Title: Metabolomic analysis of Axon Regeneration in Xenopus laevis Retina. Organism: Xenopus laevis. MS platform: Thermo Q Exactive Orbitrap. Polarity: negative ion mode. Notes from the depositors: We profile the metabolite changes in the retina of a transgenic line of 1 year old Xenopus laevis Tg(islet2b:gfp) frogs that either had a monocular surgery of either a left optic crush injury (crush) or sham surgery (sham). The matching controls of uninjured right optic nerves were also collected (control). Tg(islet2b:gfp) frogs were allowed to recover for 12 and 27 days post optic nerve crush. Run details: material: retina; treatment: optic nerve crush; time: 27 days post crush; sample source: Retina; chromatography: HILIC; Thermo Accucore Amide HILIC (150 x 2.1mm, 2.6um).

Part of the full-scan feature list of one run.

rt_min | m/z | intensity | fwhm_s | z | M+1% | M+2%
8.42 | 105.018 | 8.3e3 | 6 | - | - | -
8.42 | 82.971 | 6.1e3 | 5 | - | - | -
8.42 | 789.432 | 1.8e3 | 8 | - | - | -
8.51 | 208.934 | 5.6e3 | 5 | - | - | -
8.51 | 316.948 | 5.6e3 | 5 | - | - | -
8.51 | 238.932 | 4.6e3 | 7 | - | - | -
8.51 | 136.862 | 3.9e3 | 7 | - | - | -
8.51 | 384.936 | 2.8e3 | 5 | - | - | -
8.53 | 164.835 | 3.8e4 | 5 | - | - | -
8.53 | 180.972 | 2.6e4 | 4 | - | - | -
8.53 | 190.928 | 1.8e4 | 6 | - | - | -
8.53 | 248.960 | 1.5e4 | 4 | - | - | -
8.53 | 170.870 | 1.4e4 | 4 | - | - | -
8.53 | 208.064 | 1.3e4 | 4 | - | - | -
8.53 | 80.974 | 1.2e4 | 4 | - | - | -
8.53 | 172.867 | 9.6e3 | 6 | - | - | -
8.53 | 128.958 | 7.6e3 | 3 | - | - | -
8.53 | 170.944 | 6.3e3 | 4 | - | - | -
8.53 | 127.000 | 4.5e3 | 4 | - | - | -
8.53 | 104.953 | 4.1e3 | 17 | - | - | -
8.53 | 262.976 | 2.0e3 | 5 | - | - | -
8.53 | 330.964 | 1.7e3 | 25 | - | - | -
8.58 | 87.716 | 1.5e3 | 8 | - | - | -
8.61 | 316.948 | 5.1e3 | 12 | - | - | -
8.61 | 82.971 | 4.3e3 | 10 | - | - | -
8.63 | 102.956 | 1.9e4 | 3 | - | - | -
8.63 | 92.006 | 1.5e4 | 4 | - | - | -
8.63 | 180.899 | 9.7e3 | 8 | - | - | -
8.63 | 128.958 | 7.3e3 | 4 | - | - | -
8.63 | 93.007 | 5.0e3 | 9 | - | - | -
8.63 | 92.927 | 4.8e3 | 9 | - | - | -
8.63 | 107.993 | 3.4e3 | 9 | - | - | -
8.63 | 119.034 | 2.6e3 | 15 | - | - | -
8.63 | 129.975 | 2.4e3 | 30 | - | - | -
8.63 | 174.864 | 1.9e3 | 8 | - | - | -
8.63 | 789.453 | 1.8e3 | 12 | - | - | -
8.67 | 180.972 | 3.4e4 | 6 | - | - | -
8.67 | 132.867 | 3.1e4 | 5 | - | - | -
8.67 | 190.928 | 2.5e4 | 6 | - | - | -
8.67 | 208.064 | 2.3e4 | 6 | 1 | 12 | 34
